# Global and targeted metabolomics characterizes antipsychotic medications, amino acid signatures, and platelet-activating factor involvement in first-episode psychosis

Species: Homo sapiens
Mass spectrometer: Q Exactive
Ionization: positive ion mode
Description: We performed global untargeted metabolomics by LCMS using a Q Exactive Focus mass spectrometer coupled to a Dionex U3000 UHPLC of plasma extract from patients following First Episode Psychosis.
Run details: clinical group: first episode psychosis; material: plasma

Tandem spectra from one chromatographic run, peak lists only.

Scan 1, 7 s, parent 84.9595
[mz=53.002, relInt=39; mz=56.965, relInt=999; mz=71.952, relInt=134; mz=84.960, relInt=184]

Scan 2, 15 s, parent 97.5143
[mz=53.939, relInt=33; mz=55.935, relInt=999; mz=56.943, relInt=149; mz=56.965, relInt=520; mz=72.937, relInt=462; mz=90.948, relInt=265]

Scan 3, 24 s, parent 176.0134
[mz=55.935, relInt=999; mz=56.965, relInt=643; mz=57.070, relInt=425; mz=72.937, relInt=261; mz=73.991, relInt=102; mz=90.948, relInt=119; mz=97.008, relInt=175; mz=125.002, relInt=110; mz=128.951, relInt=159; mz=146.961, relInt=152]

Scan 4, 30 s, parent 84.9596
[mz=56.965, relInt=999; mz=71.952, relInt=113; mz=84.960, relInt=248]

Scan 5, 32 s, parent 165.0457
[mz=50.015, relInt=138; mz=53.002, relInt=125; mz=55.935, relInt=158; mz=56.965, relInt=999; mz=57.070, relInt=494; mz=72.937, relInt=45; mz=73.991, relInt=57; mz=91.054, relInt=45; mz=116.966, relInt=71; mz=118.963, relInt=56]

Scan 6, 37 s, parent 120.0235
[mz=56.965, relInt=114; mz=59.930, relInt=38; mz=78.997, relInt=35; mz=97.008, relInt=999; mz=120.023, relInt=336]

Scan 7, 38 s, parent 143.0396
[mz=55.935, relInt=999; mz=56.943, relInt=484; mz=56.965, relInt=431; mz=57.935, relInt=221; mz=72.937, relInt=979; mz=84.960, relInt=519; mz=90.948, relInt=368; mz=97.008, relInt=197; mz=113.964, relInt=397; mz=131.974, relInt=190]

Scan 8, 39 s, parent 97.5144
[mz=55.935, relInt=999; mz=56.943, relInt=127; mz=56.965, relInt=494; mz=71.940, relInt=36; mz=72.937, relInt=539; mz=90.948, relInt=234]

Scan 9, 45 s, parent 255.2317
[mz=51.023, relInt=39; mz=55.935, relInt=180; mz=56.965, relInt=999; mz=57.070, relInt=30; mz=72.937, relInt=86; mz=73.991, relInt=95; mz=213.923, relInt=42; mz=231.994, relInt=295; mz=250.006, relInt=310]

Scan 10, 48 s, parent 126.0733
[mz=56.965, relInt=999; mz=71.952, relInt=144; mz=84.960, relInt=783; mz=93.037, relInt=60; mz=102.970, relInt=245; mz=120.981, relInt=119]

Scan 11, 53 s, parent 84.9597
[mz=56.965, relInt=999; mz=71.952, relInt=160; mz=84.960, relInt=200]

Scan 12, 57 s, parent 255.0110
[mz=51.023, relInt=40; mz=55.935, relInt=143; mz=56.965, relInt=999; mz=57.070, relInt=39; mz=72.937, relInt=45; mz=73.991, relInt=90; mz=95.049, relInt=44; mz=213.923, relInt=40; mz=231.996, relInt=298; mz=250.006, relInt=249]

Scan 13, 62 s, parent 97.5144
[mz=55.935, relInt=631; mz=56.943, relInt=53; mz=56.965, relInt=999; mz=72.937, relInt=469; mz=90.948, relInt=162]

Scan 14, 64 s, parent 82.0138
[mz=56.965, relInt=999; mz=58.998, relInt=182; mz=71.029, relInt=117; mz=77.008, relInt=124]

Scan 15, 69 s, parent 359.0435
[mz=62.982, relInt=213; mz=96.922, relInt=71; mz=132.003, relInt=90; mz=199.991, relInt=103; mz=204.024, relInt=60; mz=255.033, relInt=27; mz=257.048, relInt=26; mz=269.048, relInt=206; mz=301.038, relInt=29; mz=359.043, relInt=999]

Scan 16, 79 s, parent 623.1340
[mz=56.965, relInt=999; mz=72.960, relInt=58; mz=287.056, relInt=69; mz=305.065, relInt=50; mz=331.045, relInt=586; mz=332.049, relInt=38; mz=349.056, relInt=41; mz=623.136, relInt=135]

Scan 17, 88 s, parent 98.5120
[mz=55.935, relInt=65; mz=56.965, relInt=999; mz=57.935, relInt=119; mz=61.909, relInt=40]

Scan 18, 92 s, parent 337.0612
[mz=63.943, relInt=794; mz=70.065, relInt=107; mz=80.945, relInt=384; mz=116.966, relInt=999; mz=141.997, relInt=124; mz=197.077, relInt=134; mz=215.087, relInt=105; mz=293.024, relInt=146; mz=311.036, relInt=351; mz=337.061, relInt=907]

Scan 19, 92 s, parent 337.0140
[mz=63.942, relInt=704; mz=80.945, relInt=282; mz=116.966, relInt=999; mz=139.909, relInt=64; mz=197.076, relInt=68; mz=215.087, relInt=113; mz=263.711, relInt=64; mz=267.044, relInt=110; mz=310.241, relInt=64; mz=311.035, relInt=334]

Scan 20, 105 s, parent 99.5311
[mz=55.935, relInt=162; mz=56.965, relInt=999; mz=57.935, relInt=81; mz=72.937, relInt=80; mz=74.951, relInt=43; mz=84.044, relInt=97; mz=85.066, relInt=37]

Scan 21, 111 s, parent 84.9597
[mz=53.003, relInt=32; mz=56.965, relInt=999; mz=71.952, relInt=176; mz=84.960, relInt=183]

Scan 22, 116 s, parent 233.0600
[mz=56.965, relInt=189; mz=78.997, relInt=108; mz=97.008, relInt=808; mz=121.007, relInt=46; mz=123.023, relInt=999; mz=139.018, relInt=81; mz=147.023, relInt=100; mz=165.034, relInt=409; mz=191.049, relInt=225; mz=233.060, relInt=76]

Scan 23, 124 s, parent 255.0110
[mz=51.023, relInt=75; mz=53.039, relInt=44; mz=55.935, relInt=60; mz=56.965, relInt=999; mz=57.070, relInt=49; mz=69.070, relInt=43; mz=73.991, relInt=118; mz=146.918, relInt=30; mz=231.994, relInt=378; mz=250.006, relInt=246]

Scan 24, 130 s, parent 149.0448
[mz=55.935, relInt=245; mz=62.990, relInt=254; mz=73.047, relInt=199; mz=79.021, relInt=537; mz=81.000, relInt=488; mz=91.058, relInt=944; mz=93.037, relInt=999; mz=95.016, relInt=193; mz=96.995, relInt=260; mz=149.045, relInt=495]

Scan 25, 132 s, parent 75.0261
[mz=52.923, relInt=112; mz=56.965, relInt=297; mz=62.990, relInt=999; mz=68.755, relInt=109; mz=69.381, relInt=108; mz=75.026, relInt=491]

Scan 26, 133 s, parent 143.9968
[mz=56.965, relInt=999; mz=57.935, relInt=215; mz=71.952, relInt=125; mz=84.960, relInt=738; mz=88.076, relInt=97; mz=97.008, relInt=270; mz=102.970, relInt=331; mz=116.972, relInt=93; mz=120.023, relInt=135; mz=120.981, relInt=192]

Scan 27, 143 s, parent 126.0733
[mz=56.965, relInt=999; mz=71.952, relInt=141; mz=84.960, relInt=755; mz=93.037, relInt=65; mz=102.970, relInt=233; mz=120.981, relInt=107]

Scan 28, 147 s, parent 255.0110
[mz=51.023, relInt=64; mz=55.054, relInt=35; mz=55.935, relInt=150; mz=56.965, relInt=999; mz=69.070, relInt=38; mz=73.991, relInt=58; mz=91.924, relInt=38; mz=231.995, relInt=299; mz=250.006, relInt=384; mz=255.010, relInt=34]

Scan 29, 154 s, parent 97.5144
[mz=55.935, relInt=811; mz=56.965, relInt=999; mz=72.937, relInt=530; mz=90.948, relInt=211]

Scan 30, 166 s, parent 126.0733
[mz=56.965, relInt=999; mz=71.952, relInt=153; mz=84.960, relInt=684; mz=93.037, relInt=71; mz=102.970, relInt=242; mz=120.981, relInt=117]

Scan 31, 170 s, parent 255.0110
[mz=51.023, relInt=50; mz=55.935, relInt=129; mz=56.965, relInt=999; mz=57.070, relInt=54; mz=72.937, relInt=41; mz=73.991, relInt=57; mz=95.049, relInt=44; mz=213.923, relInt=46; mz=231.995, relInt=238; mz=250.005, relInt=352]

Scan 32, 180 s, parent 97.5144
[mz=55.935, relInt=814; mz=56.943, relInt=67; mz=56.965, relInt=999; mz=64.039, relInt=31; mz=72.937, relInt=512; mz=81.001, relInt=31; mz=90.948, relInt=202]

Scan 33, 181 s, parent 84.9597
[mz=56.965, relInt=999; mz=71.952, relInt=109; mz=84.960, relInt=230]

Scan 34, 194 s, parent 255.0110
[mz=51.023, relInt=35; mz=55.935, relInt=137; mz=56.965, relInt=999; mz=57.070, relInt=32; mz=73.991, relInt=36; mz=95.049, relInt=36; mz=231.995, relInt=292; mz=250.006, relInt=270]

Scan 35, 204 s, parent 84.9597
[mz=53.003, relInt=31; mz=56.965, relInt=999; mz=71.952, relInt=139; mz=84.960, relInt=179]

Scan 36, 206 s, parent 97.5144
[mz=55.935, relInt=574; mz=56.965, relInt=999; mz=72.937, relInt=466; mz=90.948, relInt=198]

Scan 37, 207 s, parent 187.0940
[mz=55.935, relInt=999; mz=56.943, relInt=120; mz=56.965, relInt=268; mz=57.070, relInt=120; mz=59.931, relInt=40; mz=72.937, relInt=250; mz=90.948, relInt=185; mz=123.946, relInt=48; mz=163.940, relInt=111; mz=187.094, relInt=169]

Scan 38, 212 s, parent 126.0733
[mz=56.965, relInt=999; mz=71.952, relInt=130; mz=84.960, relInt=668; mz=93.037, relInt=94; mz=102.970, relInt=218; mz=120.981, relInt=114]

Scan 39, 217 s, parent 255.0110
[mz=51.023, relInt=91; mz=55.935, relInt=101; mz=56.965, relInt=999; mz=57.070, relInt=50; mz=73.991, relInt=114; mz=95.049, relInt=30; mz=158.027, relInt=36; mz=213.983, relInt=32; mz=231.995, relInt=202; mz=250.006, relInt=293]

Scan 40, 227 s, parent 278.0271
[mz=56.965, relInt=999; mz=73.991, relInt=44; mz=183.111, relInt=55; mz=213.044, relInt=47; mz=231.995, relInt=184; mz=236.072, relInt=232; mz=250.005, relInt=244]

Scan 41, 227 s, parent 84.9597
[mz=56.965, relInt=999; mz=71.952, relInt=126; mz=84.960, relInt=159]

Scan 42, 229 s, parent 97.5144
[mz=55.935, relInt=586; mz=56.965, relInt=999; mz=72.937, relInt=473; mz=90.948, relInt=184]

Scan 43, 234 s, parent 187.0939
[mz=53.003, relInt=105; mz=55.935, relInt=999; mz=56.942, relInt=67; mz=56.965, relInt=539; mz=57.070, relInt=355; mz=72.937, relInt=364; mz=90.948, relInt=197; mz=163.940, relInt=117; mz=181.951, relInt=61; mz=187.094, relInt=258]

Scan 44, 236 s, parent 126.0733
[mz=56.965, relInt=999; mz=71.952, relInt=139; mz=84.960, relInt=774; mz=93.037, relInt=128; mz=102.970, relInt=251; mz=120.981, relInt=131]

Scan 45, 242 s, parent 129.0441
[mz=53.002, relInt=79; mz=55.055, relInt=80; mz=55.935, relInt=999; mz=56.965, relInt=37; mz=57.070, relInt=31; mz=60.958, relInt=117; mz=78.997, relInt=33; mz=88.952, relInt=146; mz=97.008, relInt=759; mz=120.024, relInt=73]

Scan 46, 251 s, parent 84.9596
[mz=53.003, relInt=42; mz=56.965, relInt=999; mz=71.952, relInt=139; mz=84.960, relInt=184]

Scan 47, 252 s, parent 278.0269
[mz=55.935, relInt=56; mz=56.965, relInt=999; mz=67.964, relInt=44; mz=73.991, relInt=50; mz=85.078, relInt=39; mz=131.984, relInt=52; mz=231.995, relInt=401; mz=236.072, relInt=92; mz=250.006, relInt=388; mz=255.011, relInt=84]

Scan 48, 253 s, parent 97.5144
[mz=55.935, relInt=428; mz=56.965, relInt=999; mz=72.937, relInt=311; mz=90.948, relInt=93]

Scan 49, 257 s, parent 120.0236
[mz=55.047, relInt=44; mz=56.965, relInt=233; mz=65.039, relInt=58; mz=91.923, relInt=76; mz=97.008, relInt=999; mz=102.907, relInt=49; mz=120.024, relInt=335]

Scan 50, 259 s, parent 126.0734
[mz=56.965, relInt=999; mz=71.952, relInt=146; mz=84.960, relInt=779; mz=93.037, relInt=132; mz=102.970, relInt=211; mz=120.981, relInt=106]

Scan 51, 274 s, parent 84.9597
[mz=53.003, relInt=34; mz=56.965, relInt=999; mz=71.952, relInt=138; mz=84.960, relInt=200]

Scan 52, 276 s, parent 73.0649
[mz=55.055, relInt=999]

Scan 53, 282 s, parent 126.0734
[mz=56.965, relInt=999; mz=71.952, relInt=128; mz=84.960, relInt=738; mz=93.037, relInt=206; mz=102.970, relInt=200; mz=120.981, relInt=123]

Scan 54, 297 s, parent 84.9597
[mz=53.003, relInt=53; mz=56.965, relInt=999; mz=71.952, relInt=149; mz=84.960, relInt=180]

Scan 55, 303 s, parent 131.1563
[mz=53.003, relInt=157; mz=57.070, relInt=999; mz=74.096, relInt=637]

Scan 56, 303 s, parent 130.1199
[mz=53.003, relInt=193; mz=57.070, relInt=999; mz=74.096, relInt=874; mz=91.924, relInt=49]

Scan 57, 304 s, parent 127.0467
[mz=56.965, relInt=999; mz=71.952, relInt=115; mz=84.960, relInt=672; mz=93.037, relInt=183; mz=102.970, relInt=154; mz=120.980, relInt=96]

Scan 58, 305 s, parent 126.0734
[mz=56.965, relInt=999; mz=71.952, relInt=123; mz=84.960, relInt=735; mz=93.037, relInt=139; mz=102.970, relInt=216; mz=120.981, relInt=83]

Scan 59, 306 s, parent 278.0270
[mz=55.935, relInt=64; mz=56.965, relInt=999; mz=91.922, relInt=31; mz=213.923, relInt=34; mz=231.995, relInt=419; mz=236.071, relInt=159; mz=250.006, relInt=346; mz=255.013, relInt=38; mz=264.257, relInt=33; mz=273.022, relInt=39]

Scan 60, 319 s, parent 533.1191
[mz=62.982, relInt=198; mz=208.913, relInt=52; mz=432.158, relInt=51; mz=437.027, relInt=49; mz=465.131, relInt=999; mz=466.136, relInt=82; mz=533.118, relInt=171]

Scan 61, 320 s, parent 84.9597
[mz=56.965, relInt=999; mz=71.952, relInt=163; mz=84.959, relInt=199]

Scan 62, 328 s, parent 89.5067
[mz=55.935, relInt=172; mz=56.965, relInt=999; mz=72.937, relInt=147]

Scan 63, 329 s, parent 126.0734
[mz=56.965, relInt=999; mz=71.952, relInt=136; mz=84.960, relInt=795; mz=93.037, relInt=212; mz=102.970, relInt=241; mz=120.981, relInt=99]

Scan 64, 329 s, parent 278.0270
[mz=56.965, relInt=999; mz=73.991, relInt=55; mz=162.087, relInt=33; mz=203.813, relInt=31; mz=231.995, relInt=373; mz=236.071, relInt=64; mz=250.005, relInt=365; mz=255.011, relInt=41]

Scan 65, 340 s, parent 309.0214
[mz=56.965, relInt=999; mz=181.017, relInt=176; mz=184.005, relInt=191; mz=199.028, relInt=660; mz=201.043, relInt=65; mz=217.037, relInt=87; mz=262.990, relInt=384; mz=281.000, relInt=470; mz=286.005, relInt=65; mz=304.017, relInt=106]

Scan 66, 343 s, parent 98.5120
[mz=50.087, relInt=57; mz=50.313, relInt=60; mz=55.935, relInt=171; mz=56.965, relInt=999; mz=58.884, relInt=54; mz=67.765, relInt=66; mz=72.937, relInt=261; mz=84.206, relInt=62]

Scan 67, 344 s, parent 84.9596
[mz=56.965, relInt=999; mz=71.952, relInt=159; mz=84.960, relInt=76]

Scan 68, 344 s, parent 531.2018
[mz=59.022, relInt=36; mz=62.982, relInt=83; mz=91.923, relInt=19; mz=103.039, relInt=122; mz=147.066, relInt=18; mz=164.845, relInt=16; mz=239.739, relInt=14; mz=271.331, relInt=15; mz=473.199, relInt=64; mz=531.203, relInt=999]

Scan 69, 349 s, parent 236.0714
[mz=55.935, relInt=219; mz=56.894, relInt=41; mz=56.965, relInt=999; mz=73.992, relInt=70; mz=98.927, relInt=50; mz=125.964, relInt=55; mz=131.041, relInt=57; mz=203.774, relInt=50; mz=231.995, relInt=303; mz=236.071, relInt=130]

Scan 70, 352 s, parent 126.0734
[mz=56.965, relInt=999; mz=71.952, relInt=145; mz=75.026, relInt=31; mz=84.960, relInt=791; mz=93.037, relInt=254; mz=102.970, relInt=214; mz=120.981, relInt=104; mz=126.073, relInt=33]

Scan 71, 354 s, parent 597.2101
[mz=61.974, relInt=48; mz=62.982, relInt=296; mz=77.969, relInt=93; mz=91.924, relInt=177; mz=103.984, relInt=81; mz=107.008, relInt=44; mz=118.972, relInt=312; mz=147.003, relInt=50; mz=191.030, relInt=58; mz=597.211, relInt=999]

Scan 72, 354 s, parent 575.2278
[mz=62.982, relInt=140; mz=91.925, relInt=56; mz=103.039, relInt=127; mz=199.077, relInt=41; mz=254.054, relInt=35; mz=309.693, relInt=33; mz=322.768, relInt=37; mz=427.844, relInt=34; mz=521.569, relInt=36; mz=575.229, relInt=999]

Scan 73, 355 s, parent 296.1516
[mz=55.935, relInt=97; mz=56.965, relInt=999; mz=57.070, relInt=86; mz=57.935, relInt=44; mz=91.925, relInt=104; mz=231.995, relInt=148; mz=250.005, relInt=182; mz=255.011, relInt=102; mz=272.982, relInt=41; mz=279.233, relInt=44]

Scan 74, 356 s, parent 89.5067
[mz=55.935, relInt=215; mz=56.965, relInt=999; mz=72.937, relInt=119]

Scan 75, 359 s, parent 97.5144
[mz=55.935, relInt=210; mz=56.965, relInt=999; mz=72.937, relInt=176; mz=90.948, relInt=55]

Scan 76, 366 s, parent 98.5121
[mz=50.502, relInt=52; mz=52.663, relInt=55; mz=55.935, relInt=265; mz=56.965, relInt=999; mz=62.827, relInt=51; mz=70.400, relInt=57; mz=72.937, relInt=271; mz=81.224, relInt=57; mz=83.572, relInt=58]

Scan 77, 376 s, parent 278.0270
[mz=56.965, relInt=999; mz=73.991, relInt=80; mz=231.995, relInt=377; mz=236.072, relInt=130; mz=250.006, relInt=346; mz=255.011, relInt=92; mz=273.022, relInt=30]

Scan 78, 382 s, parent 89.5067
[mz=55.935, relInt=208; mz=56.965, relInt=999; mz=59.978, relInt=31; mz=72.937, relInt=106]

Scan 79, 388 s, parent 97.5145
[mz=55.935, relInt=213; mz=56.965, relInt=999; mz=72.937, relInt=145; mz=90.948, relInt=85]

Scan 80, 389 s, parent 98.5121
[mz=55.935, relInt=227; mz=56.692, relInt=43; mz=56.965, relInt=999; mz=59.634, relInt=54; mz=72.937, relInt=241; mz=81.322, relInt=46; mz=84.581, relInt=46]

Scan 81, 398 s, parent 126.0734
[mz=56.965, relInt=999; mz=71.952, relInt=155; mz=75.026, relInt=58; mz=79.021, relInt=52; mz=84.960, relInt=808; mz=93.037, relInt=400; mz=102.970, relInt=237; mz=120.981, relInt=89; mz=126.073, relInt=41]

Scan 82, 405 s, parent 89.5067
[mz=55.935, relInt=237; mz=56.965, relInt=999; mz=72.937, relInt=199]

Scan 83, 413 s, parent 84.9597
[mz=53.003, relInt=30; mz=56.965, relInt=999; mz=71.952, relInt=147; mz=84.960, relInt=212]

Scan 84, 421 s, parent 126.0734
[mz=56.965, relInt=999; mz=71.952, relInt=134; mz=84.960, relInt=773; mz=93.037, relInt=97; mz=102.970, relInt=219; mz=120.981, relInt=108]

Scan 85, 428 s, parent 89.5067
[mz=55.935, relInt=303; mz=56.965, relInt=999; mz=72.937, relInt=214]

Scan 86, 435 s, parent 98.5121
[mz=55.935, relInt=151; mz=56.965, relInt=999; mz=72.937, relInt=143; mz=74.923, relInt=53]

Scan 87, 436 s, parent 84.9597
[mz=53.003, relInt=37; mz=56.965, relInt=999; mz=71.952, relInt=167; mz=84.960, relInt=152]

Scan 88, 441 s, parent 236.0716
[mz=55.935, relInt=92; mz=56.965, relInt=999; mz=76.058, relInt=50; mz=78.927, relInt=49; mz=159.024, relInt=53; mz=188.984, relInt=52; mz=213.923, relInt=61; mz=231.995, relInt=272; mz=236.072, relInt=69]

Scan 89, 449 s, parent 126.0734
[mz=56.965, relInt=999; mz=71.952, relInt=134; mz=84.960, relInt=682; mz=93.037, relInt=56; mz=102.970, relInt=216; mz=120.981, relInt=106]

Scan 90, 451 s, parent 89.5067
[mz=55.935, relInt=523; mz=56.965, relInt=999; mz=72.937, relInt=419; mz=73.337, relInt=43; mz=77.139, relInt=40; mz=78.767, relInt=45]

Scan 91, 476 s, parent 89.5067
[mz=55.935, relInt=353; mz=56.965, relInt=999; mz=61.187, relInt=32; mz=72.937, relInt=243]

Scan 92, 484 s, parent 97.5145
[mz=55.935, relInt=132; mz=56.965, relInt=999; mz=72.937, relInt=114; mz=90.948, relInt=46]

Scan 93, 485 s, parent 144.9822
[mz=53.003, relInt=30; mz=56.965, relInt=331; mz=62.929, relInt=999; mz=84.960, relInt=206; mz=88.076, relInt=40; mz=97.008, relInt=185; mz=102.970, relInt=100; mz=120.981, relInt=30; mz=121.966, relInt=368; mz=122.019, relInt=165]

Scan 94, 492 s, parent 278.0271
[mz=56.965, relInt=999; mz=73.991, relInt=36; mz=231.995, relInt=470; mz=236.072, relInt=77; mz=250.006, relInt=501; mz=255.012, relInt=105; mz=273.023, relInt=40]

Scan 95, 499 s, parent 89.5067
[mz=55.935, relInt=390; mz=56.965, relInt=999; mz=57.019, relInt=35; mz=72.937, relInt=306; mz=83.896, relInt=37]

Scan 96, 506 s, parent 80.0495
[mz=53.003, relInt=320; mz=56.965, relInt=999; mz=80.050, relInt=118]

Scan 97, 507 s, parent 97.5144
[mz=55.935, relInt=114; mz=56.965, relInt=999; mz=72.937, relInt=109; mz=90.948, relInt=55]

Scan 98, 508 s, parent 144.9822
[mz=56.965, relInt=323; mz=62.929, relInt=999; mz=84.960, relInt=247; mz=88.076, relInt=55; mz=91.925, relInt=52; mz=97.008, relInt=211; mz=102.970, relInt=95; mz=120.981, relInt=50; mz=121.966, relInt=373; mz=122.019, relInt=187]

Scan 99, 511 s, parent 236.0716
[mz=55.935, relInt=176; mz=56.965, relInt=999; mz=141.044, relInt=51; mz=231.995, relInt=295]

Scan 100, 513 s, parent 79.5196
[mz=51.345, relInt=61; mz=53.003, relInt=411; mz=53.270, relInt=53; mz=55.297, relInt=58; mz=56.965, relInt=999]

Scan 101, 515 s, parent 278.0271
[mz=56.965, relInt=999; mz=73.992, relInt=71; mz=213.984, relInt=40; mz=231.995, relInt=428; mz=236.071, relInt=95; mz=250.006, relInt=447; mz=251.008, relInt=68; mz=255.012, relInt=82]

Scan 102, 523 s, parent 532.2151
[mz=56.965, relInt=999; mz=172.943, relInt=55; mz=190.953, relInt=99; mz=195.959, relInt=116; mz=213.969, relInt=104; mz=445.158, relInt=81; mz=509.199, relInt=73]

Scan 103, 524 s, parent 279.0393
[mz=56.965, relInt=999; mz=73.991, relInt=59; mz=81.070, relInt=35; mz=124.893, relInt=39; mz=231.995, relInt=332; mz=250.007, relInt=412; mz=279.039, relInt=378]

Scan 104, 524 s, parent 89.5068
[mz=55.935, relInt=454; mz=56.965, relInt=999; mz=57.935, relInt=51; mz=72.937, relInt=361]

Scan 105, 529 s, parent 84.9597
[mz=52.989, relInt=38; mz=53.040, relInt=37; mz=56.965, relInt=999; mz=71.952, relInt=182; mz=84.960, relInt=113]

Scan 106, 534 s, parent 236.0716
[mz=55.935, relInt=170; mz=56.965, relInt=999; mz=72.937, relInt=48; mz=73.991, relInt=66; mz=110.005, relInt=33; mz=196.170, relInt=63; mz=203.050, relInt=35; mz=205.827, relInt=39; mz=231.996, relInt=270; mz=236.072, relInt=42]

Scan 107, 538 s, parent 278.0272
[mz=56.965, relInt=999; mz=73.991, relInt=42; mz=91.922, relInt=41; mz=231.995, relInt=403; mz=236.072, relInt=35; mz=250.005, relInt=415; mz=255.010, relInt=108; mz=273.021, relInt=38]

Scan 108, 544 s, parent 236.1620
[mz=55.935, relInt=116; mz=56.965, relInt=999; mz=73.991, relInt=95; mz=196.170, relInt=35; mz=231.995, relInt=221; mz=236.163, relInt=165]

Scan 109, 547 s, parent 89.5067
[mz=53.165, relInt=37; mz=55.935, relInt=389; mz=56.965, relInt=999; mz=60.407, relInt=36; mz=61.383, relInt=36; mz=72.937, relInt=266; mz=76.288, relInt=41; mz=87.164, relInt=46]

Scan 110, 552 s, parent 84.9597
[mz=53.003, relInt=59; mz=56.965, relInt=999; mz=60.920, relInt=35; mz=71.952, relInt=145; mz=75.107, relInt=40; mz=84.960, relInt=204]

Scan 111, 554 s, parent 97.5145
[mz=55.935, relInt=136; mz=56.965, relInt=999; mz=72.937, relInt=114; mz=90.948, relInt=43]

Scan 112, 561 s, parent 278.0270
[mz=56.965, relInt=999; mz=73.991, relInt=101; mz=213.984, relInt=30; mz=231.995, relInt=451; mz=236.071, relInt=39; mz=250.006, relInt=437; mz=255.011, relInt=90]

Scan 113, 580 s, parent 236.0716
[mz=52.898, relInt=32; mz=55.054, relInt=36; mz=55.935, relInt=79; mz=56.965, relInt=999; mz=64.970, relInt=32; mz=67.054, relInt=35; mz=73.991, relInt=61; mz=96.957, relInt=36; mz=172.888, relInt=42; mz=231.995, relInt=238]

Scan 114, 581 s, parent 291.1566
[mz=56.965, relInt=119; mz=91.925, relInt=26; mz=291.157, relInt=999]

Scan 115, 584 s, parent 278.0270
[mz=56.965, relInt=999; mz=73.992, relInt=42; mz=231.995, relInt=450; mz=236.071, relInt=104; mz=250.006, relInt=429; mz=255.010, relInt=41]

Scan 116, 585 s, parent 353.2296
[mz=50.070, relInt=52; mz=56.050, relInt=52; mz=62.929, relInt=82; mz=66.092, relInt=57; mz=86.097, relInt=63; mz=91.924, relInt=86; mz=184.074, relInt=144; mz=353.230, relInt=999]

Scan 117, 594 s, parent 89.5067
[mz=55.935, relInt=605; mz=56.965, relInt=999; mz=57.935, relInt=285; mz=63.006, relInt=52; mz=72.937, relInt=418]

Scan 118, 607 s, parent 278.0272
[mz=51.023, relInt=74; mz=56.965, relInt=999; mz=73.991, relInt=70; mz=91.923, relInt=39; mz=219.057, relInt=73; mz=231.996, relInt=367; mz=236.071, relInt=68; mz=250.006, relInt=469; mz=255.012, relInt=93]
